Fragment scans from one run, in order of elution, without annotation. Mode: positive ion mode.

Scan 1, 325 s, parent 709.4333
idx|ProductMz|height
1|53.935|2
2|125.101|2
3|144.083|3
4|149.093|2
5|168.112|3
6|177.051|3
7|214.963|2
8|240.152|2
9|281.244|2
10|289.207|2
11|301.168|2
12|319.271|2
13|325.173|2
14|343.155|2
15|355.267|3
16|357.278|3
17|367.243|12
18|368.253|3
19|369.261|2
20|373.184|2
21|373.273|3
22|379.260|2
23|411.135|2
24|413.271|2
25|414.265|2
26|415.278|2
27|427.223|2
28|436.190|2
29|466.042|2
30|478.186|2
31|483.052|2
32|637.412|26
33|638.417|2
34|706.464|3
35|707.427|3
36|709.434|100

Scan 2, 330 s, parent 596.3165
idx|ProductMz|height
1|146.060|7
2|162.055|100
3|163.059|16
4|180.103|5
5|190.050|46
6|191.053|8
7|208.061|59
8|209.064|5
9|335.238|4
10|353.246|5
11|355.263|4
12|371.256|4
13|457.254|9

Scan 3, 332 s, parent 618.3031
idx|ProductMz|height
1|107.086|6
2|147.115|8
3|162.055|9
4|163.056|5
5|200.150|5
6|227.172|6
7|230.043|100
8|231.047|7
9|232.929|5
10|267.938|5
11|277.223|6
12|289.939|7
13|289.999|6
14|311.941|5
15|313.153|9
16|321.251|6
17|339.276|7
18|356.266|6
19|357.277|15
20|371.971|6
21|393.967|14
22|411.255|11
23|412.252|5
24|413.261|12
25|413.979|9
26|415.278|5
27|415.979|6
28|455.984|13
29|475.997|6
30|477.994|12
31|483.281|6
32|495.996|6
33|540.006|24
34|549.347|5
35|558.015|10
36|618.302|55

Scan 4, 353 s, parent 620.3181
idx|ProductMz|height
1|230.043|100
2|231.047|11
3|393.972|3
4|413.266|26
5|414.268|8
6|475.994|3
7|477.991|4
8|540.005|9
9|620.318|56

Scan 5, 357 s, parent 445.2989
idx|ProductMz|height
1|115.052|5
2|121.100|5
3|123.050|4
4|131.065|6
5|135.081|8
6|135.115|7
7|144.092|4
8|145.103|7
9|149.098|11
10|151.073|7
11|153.099|5
12|173.135|7
13|174.087|5
14|175.110|8
15|191.104|5
16|201.093|5
17|210.114|5
18|213.162|7
19|218.043|4
20|233.155|4
21|262.920|6
22|275.130|4
23|291.114|5
24|297.121|4
25|299.882|4
26|309.141|5
27|311.245|5
28|349.222|5
29|355.226|4
30|410.254|9
31|410.754|4
32|411.279|8
33|425.241|5
34|426.336|4
35|443.274|7
36|445.299|100

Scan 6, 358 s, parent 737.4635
idx|ProductMz|height
1|103.080|3
2|112.051|3
3|137.099|2
4|148.933|2
5|173.094|4
6|219.101|2
7|249.187|2
8|277.095|2
9|279.229|5
10|312.171|2
11|319.154|2
12|333.180|3
13|343.090|2
14|344.111|2
15|345.204|4
16|362.272|2
17|367.160|3
18|395.335|2
19|398.242|2
20|411.261|3
21|412.212|3
22|429.280|2
23|437.188|3
24|495.119|2
25|516.561|2
26|535.192|2
27|588.306|2
28|665.447|12
29|666.448|4
30|684.142|2
31|697.292|2
32|704.945|2
33|734.376|4
34|735.385|4
35|735.457|2
36|737.465|100

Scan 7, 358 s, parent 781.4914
idx|ProductMz|height
1|130.104|3
2|145.014|2
3|147.116|2
4|160.118|2
5|166.056|3
6|173.115|2
7|209.164|2
8|233.116|3
9|253.025|3
10|263.135|3
11|286.169|2
12|301.226|2
13|338.247|2
14|339.187|2
15|353.240|2
16|355.260|3
17|362.261|3
18|362.686|2
19|371.316|2
20|380.218|2
21|396.130|2
22|398.333|2
23|403.796|2
24|415.289|2
25|437.193|2
26|457.932|2
27|489.324|2
28|489.654|2
29|491.274|3
30|532.560|2
31|614.918|2
32|656.326|2
33|709.469|5
34|710.460|5
35|710.497|3
36|781.492|100

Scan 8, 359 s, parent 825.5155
idx|ProductMz|height
1|97.027|3
2|120.076|3
3|147.044|3
4|187.091|3
5|213.159|3
6|219.174|4
7|225.076|3
8|259.273|3
9|267.071|3
10|286.149|3
11|327.144|3
12|360.135|3
13|374.234|3
14|397.227|3
15|397.306|3
16|410.236|3
17|420.226|3
18|421.151|3
19|430.178|3
20|437.198|6
21|445.289|4
22|446.298|3
23|453.328|4
24|483.134|3
25|493.338|3
26|549.786|3
27|554.261|3
28|563.363|3
29|597.013|3
30|606.260|3
31|753.482|4
32|780.298|3
33|787.529|3
34|807.401|3
35|823.540|3
36|825.518|100

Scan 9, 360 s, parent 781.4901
idx|ProductMz|height
1|107.086|2
2|109.103|3
3|120.081|3
4|125.097|2
5|145.105|3
6|157.104|3
7|163.110|3
8|189.028|2
9|255.088|2
10|266.159|2
11|285.725|2
12|301.219|2
13|315.782|3
14|333.162|3
15|337.248|3
16|345.140|2
17|353.237|2
18|357.275|5
19|358.206|2
20|360.256|2
21|361.234|2
22|364.935|2
23|365.246|2
24|373.281|2
25|550.722|2
26|594.950|2
27|614.114|2
28|648.212|2
29|656.626|2
30|677.026|2
31|685.738|2
32|709.464|3
33|709.483|4
34|720.532|2
35|779.455|3
36|781.489|100

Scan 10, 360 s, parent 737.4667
idx|ProductMz|height
1|79.058|3
2|133.105|3
3|135.078|4
4|149.134|5
5|155.097|4
6|163.110|4
7|235.166|3
8|249.144|3
9|261.182|3
10|274.250|3
11|277.212|5
12|278.219|4
13|287.171|5
14|297.249|5
15|298.249|4
16|319.662|3
17|333.173|3
18|357.278|3
19|414.260|4
20|416.128|3
21|431.234|4
22|437.282|4
23|442.239|3
24|445.294|4
25|467.760|4
26|484.976|4
27|486.215|4
28|550.210|3
29|577.263|4
30|579.171|4
31|596.303|4
32|665.441|4
33|666.446|6
34|735.387|4
35|735.483|3
36|737.465|100

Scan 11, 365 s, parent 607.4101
idx|ProductMz|height
1|135.120|6
2|149.131|6
3|161.134|8
4|195.139|5
5|215.181|5
6|247.169|6
7|261.186|6
8|275.204|6
9|319.243|5
10|337.253|25
11|338.253|5
12|339.268|5
13|355.262|40
14|356.266|10
15|357.278|69
16|358.283|23
17|373.272|9
18|392.245|13
19|392.747|9
20|401.253|36
21|401.755|12
22|402.257|16
23|402.760|6
24|410.257|64
25|410.758|39
26|411.262|17
27|412.257|7
28|429.232|42
29|430.234|17
30|431.244|8
31|447.241|100
32|448.243|28
33|449.251|15
34|465.251|24
35|466.256|9
36|467.263|6

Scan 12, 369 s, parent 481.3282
idx|ProductMz|height
1|97.098|3
2|107.088|3
3|109.101|6
4|111.083|3
5|123.079|5
6|136.095|3
7|149.095|5
8|161.134|3
9|162.137|4
10|165.091|5
11|173.135|3
12|202.166|4
13|215.186|3
14|225.163|4
15|235.181|3
16|249.130|3
17|268.128|3
18|306.283|3
19|307.277|7
20|315.362|3
21|331.226|3
22|332.049|4
23|339.235|3
24|341.212|7
25|368.172|3
26|373.184|3
27|397.270|13
28|414.236|4
29|421.278|5
30|437.264|23
31|438.159|3
32|443.272|7
33|448.241|5
34|463.308|3
35|465.952|3
36|481.331|100

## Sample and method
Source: Mus musculus
Acquired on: maXis
This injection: treatment stage: Treatment; method: C18 reverse phase, positive ESI LC-MS/MS; time: day of treatment: d2; treatment: drinking water only (control); material: feces
MassIVE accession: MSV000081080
